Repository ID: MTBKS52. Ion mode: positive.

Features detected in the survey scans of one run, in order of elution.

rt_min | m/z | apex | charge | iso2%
6.02 | 159.965 | 1.5e1 | - | -
6.04 | 632.178 | 7.1e0 | - | -
6.05 | 169.978 | 2.1e1 | - | -
6.05 | 111.524 | 1.2e1 | - | -
6.05 | 1136.831 | 6.1e0 | - | -
6.07 | 145.931 | 1.5e1 | - | -
6.08 | 143.966 | 9.1e0 | - | -
6.10 | 671.199 | 2.8e1 | 1 | -
6.10 | 331.080 | 1.8e1 | - | -
6.10 | 111.520 | 7.1e0 | - | -
6.10 | 1068.396 | 4.1e0 | - | -
6.11 | 630.131 | 1.5e1 | - | -
6.11 | 100.511 | 1.2e1 | - | -
6.11 | 117.937 | 9.1e0 | - | -
6.11 | 199.994 | 5.1e0 | - | -
6.12 | 165.980 | 5.1e0 | - | -
6.13 | 149.949 | 7.1e0 | - | -
6.13 | 176.975 | 4.1e0 | - | -
6.14 | 112.519 | 6.1e0 | - | -
6.16 | 139.986 | 1.1e1 | - | -
6.17 | 112.017 | 2.9e1 | - | -
6.17 | 115.962 | 1.8e1 | - | -
6.17 | 182.982 | 1.3e1 | - | -
6.20 | 158.005 | 1.9e1 | - | -
6.20 | 159.968 | 1.7e1 | - | -
6.20 | 112.955 | 1.3e1 | - | -
6.20 | 130.005 | 1.1e1 | - | -
6.20 | 660.199 | 4.1e0 | - | -
6.21 | 186.955 | 3.7e1 | - | -
6.21 | 139.986 | 1.1e1 | - | -
6.22 | 557.165 | 3.9e1 | 1 | -
6.22 | 114.973 | 1.1e1 | - | -
6.22 | 100.011 | 6.1e0 | - | -
6.24 | 111.982 | 1.8e1 | - | -
6.27 | 156.966 | 1.0e1 | - | -
6.27 | 147.941 | 4.1e0 | - | -
6.27 | 115.966 | 1.4e1 | - | -
6.28 | 331.085 | 1.8e1 | - | -
6.29 | 771.226 | 4.1e0 | - | -
6.30 | 197.151 | 1.7e1 | - | -
6.30 | 171.997 | 1.7e1 | - | -
6.31 | 613.158 | 2.0e1 | - | -
6.32 | 179.139 | 2.1e1 | - | -
6.32 | 171.992 | 1.6e1 | - | -
6.32 | 714.278 | 1.2e1 | - | -
6.32 | 126.957 | 5.1e0 | - | -
6.33 | 110.019 | 2.4e1 | - | -
6.33 | 159.964 | 1.3e1 | - | -
6.34 | 301.254 | 1.8e1 | - | -
6.34 | 100.510 | 1.5e1 | - | -
6.34 | 112.959 | 1.2e1 | - | -
6.34 | 143.956 | 1.2e1 | - | -
6.35 | 457.116 | 2.2e1 | - | -
6.36 | 158.005 | 2.3e1 | - | -
6.38 | 556.152 | 2.8e1 | - | -
6.38 | 824.300 | 2.2e1 | - | -
6.38 | 779.223 | 2.2e1 | - | -
6.38 | 241.883 | 1.4e1 | - | -
6.38 | 418.078 | 1.3e1 | - | -
6.39 | 802.238 | 3.4e1 | - | -
6.39 | 171.996 | 1.3e1 | - | -
6.39 | 149.952 | 1.0e1 | - | -
6.40 | 778.234 | 4.4e1 | - | -
6.41 | 177.058 | 1.6e1 | - | -
6.41 | 199.996 | 9.1e0 | - | -
6.41 | 208.948 | 5.2e0 | - | -
6.42 | 111.983 | 1.8e1 | - | -
6.44 | 729.202 | 2.8e1 | - | -
6.44 | 167.089 | 2.7e1 | - | -
6.44 | 168.097 | 9.1e0 | - | -
6.45 | 165.989 | 6.1e0 | - | -
6.46 | 130.012 | 1.1e1 | - | -
6.47 | 114.968 | 9.1e0 | - | -
6.47 | 405.116 | 6.1e0 | - | -
6.48 | 111.525 | 8.1e0 | - | -
6.49 | 143.042 | 8.1e0 | - | -
6.50 | 169.979 | 1.5e1 | - | -
6.50 | 154.991 | 1.3e1 | - | -
6.53 | 115.964 | 1.9e1 | - | -
6.53 | 126.960 | 6.3e0 | - | -
6.54 | 117.936 | 1.1e1 | - | -
6.55 | 147.974 | 6.1e0 | - | -
6.55 | 125.964 | 5.1e0 | - | -
6.56 | 149.956 | 8.1e0 | - | -
6.56 | 113.010 | 5.1e0 | - | -
6.56 | 142.981 | 4.7e0 | - | -
6.56 | 199.987 | 3.0e0 | - | -
6.59 | 102.131 | 5.1e0 | - | -
6.60 | 549.312 | 2.3e1 | - | -
6.60 | 110.017 | 2.4e1 | - | -
6.60 | 171.995 | 2.0e1 | - | -
6.60 | 145.936 | 1.8e1 | - | -
6.62 | 139.989 | 1.0e1 | - | -
6.63 | 143.957 | 1.8e1 | - | -
6.64 | 101.008 | 4.1e0 | - | -
6.64 | 800.304 | 4.1e0 | - | -
6.65 | 1122.995 | 4.1e0 | - | -
6.66 | 159.965 | 1.6e1 | - | -
6.66 | 102.036 | 4.1e0 | - | -
6.66 | 156.966 | 1.1e1 | - | -
6.67 | 112.017 | 3.5e1 | - | -
6.68 | 130.009 | 9.1e0 | - | -
6.68 | 141.000 | 4.1e0 | - | -
6.69 | 111.984 | 2.3e1 | - | -
6.69 | 113.018 | 8.1e0 | - | -
6.70 | 176.975 | 8.1e0 | - | -
6.71 | 844.218 | 3.0e0 | - | -
6.71 | 111.520 | 1.0e1 | - | -
6.72 | 158.001 | 1.9e1 | - | -
6.73 | 102.014 | 1.1e1 | - | -
6.75 | 110.021 | 2.1e1 | - | -
6.76 | 145.930 | 1.4e1 | - | -
6.77 | 131.967 | 5.1e0 | - | -
6.77 | 183.980 | 3.0e0 | - | -
6.78 | 171.997 | 1.8e1 | - | -
6.78 | 331.080 | 6.2e0 | - | -
6.79 | 140.980 | 8.7e0 | - | -
6.80 | 159.968 | 1.6e1 | - | -
6.80 | 126.961 | 3.0e0 | - | -
6.81 | 141.959 | 3.9e1 | - | -
6.81 | 115.967 | 1.6e1 | - | -
6.81 | 111.519 | 8.1e0 | - | -
6.82 | 102.007 | 6.1e0 | - | -
6.82 | 201.003 | 4.1e0 | - | -
6.82 | 131.960 | 3.0e0 | - | -
6.83 | 165.987 | 6.1e0 | - | -
6.83 | 467.028 | 4.1e0 | - | -
6.85 | 258.888 | 1.1e1 | - | -
6.85 | 102.508 | 3.0e0 | - | -
6.86 | 101.008 | 4.1e0 | - | -
6.88 | 115.963 | 1.3e1 | - | -
6.88 | 139.024 | 4.1e0 | - | -
6.88 | 102.091 | 3.0e0 | - | -
6.88 | 149.953 | 6.1e0 | - | -
6.89 | 1461.615 | 3.0e0 | - | -
6.91 | 158.004 | 2.1e1 | - | -
6.93 | 169.984 | 1.8e1 | - | -
6.93 | 101.077 | 4.1e0 | - | -
6.93 | 129.951 | 4.1e0 | - | -
6.94 | 112.521 | 7.1e0 | - | -
6.94 | 101.509 | 5.1e0 | - | -
6.95 | 111.988 | 2.3e1 | - | -
6.95 | 145.931 | 1.9e1 | - | -
6.95 | 100.508 | 1.4e1 | - | -
6.95 | 117.964 | 8.1e0 | - | -
6.95 | 143.056 | 5.1e0 | - | -
6.97 | 140.953 | 5.1e0 | - | -
6.97 | 870.269 | 5.1e0 | - | -
6.98 | 143.957 | 1.3e1 | - | -
6.98 | 273.193 | 1.0e1 | - | -
6.98 | 149.026 | 4.3e0 | - | -
6.98 | 110.521 | 4.1e0 | - | -
6.99 | 111.982 | 2.2e1 | - | -
6.99 | 169.982 | 1.5e1 | - | -
6.99 | 156.963 | 1.1e1 | - | -
6.99 | 102.013 | 1.0e1 | - | -
6.99 | 177.060 | 5.1e0 | - | -
7.01 | 114.967 | 9.1e0 | - | -
7.02 | 479.128 | 1.0e1 | - | -
7.02 | 112.518 | 7.6e0 | - | -
7.02 | 153.983 | 7.1e0 | - | -
7.04 | 130.009 | 1.7e1 | - | -
7.04 | 111.523 | 1.2e1 | - | -
7.04 | 116.979 | 4.1e0 | - | -
7.04 | 151.030 | 4.1e0 | - | -
7.06 | 111.986 | 1.9e1 | - | -
7.09 | 158.004 | 2.0e1 | - | -
7.09 | 100.011 | 6.1e0 | - | -
7.10 | 169.977 | 1.6e1 | - | -
7.10 | 141.959 | 3.7e1 | - | -
7.10 | 114.970 | 1.4e1 | - | -
7.10 | 333.079 | 1.0e1 | - | -
7.10 | 102.129 | 4.1e0 | - | -
7.12 | 298.084 | 5.1e0 | - | -
7.13 | 149.135 | 4.4e1 | - | -
7.13 | 112.964 | 1.5e1 | - | -
7.13 | 693.352 | 8.1e0 | - | -
7.13 | 117.959 | 7.1e0 | - | -
7.13 | 765.270 | 6.1e0 | - | -
7.13 | 111.080 | 5.1e0 | - | -
7.14 | 267.069 | 2.4e1 | - | -
7.14 | 708.382 | 1.7e1 | - | -
7.14 | 369.171 | 4.1e0 | - | -
7.15 | 388.149 | 5.7e0 | - | -
7.16 | 311.222 | 2.0e1 | - | -
7.16 | 159.122 | 1.9e1 | - | -
7.16 | 111.520 | 1.4e1 | - | -
7.17 | 163.042 | 1.7e1 | - | -
7.17 | 112.516 | 7.1e0 | - | -
7.18 | 307.090 | 2.0e1 | - | -
7.18 | 102.018 | 9.1e0 | - | -
7.19 | 159.962 | 1.0e1 | - | -
7.21 | 386.144 | 8.1e0 | - | -
7.21 | 154.988 | 1.7e1 | - | -
7.22 | 117.963 | 7.1e0 | - | -
7.22 | 143.037 | 5.1e0 | - | -
7.26 | 110.519 | 5.1e0 | - | -
7.26 | 143.960 | 1.5e1 | - | -
7.26 | 142.962 | 9.2e0 | - | -
7.26 | 122.962 | 4.1e0 | - | -
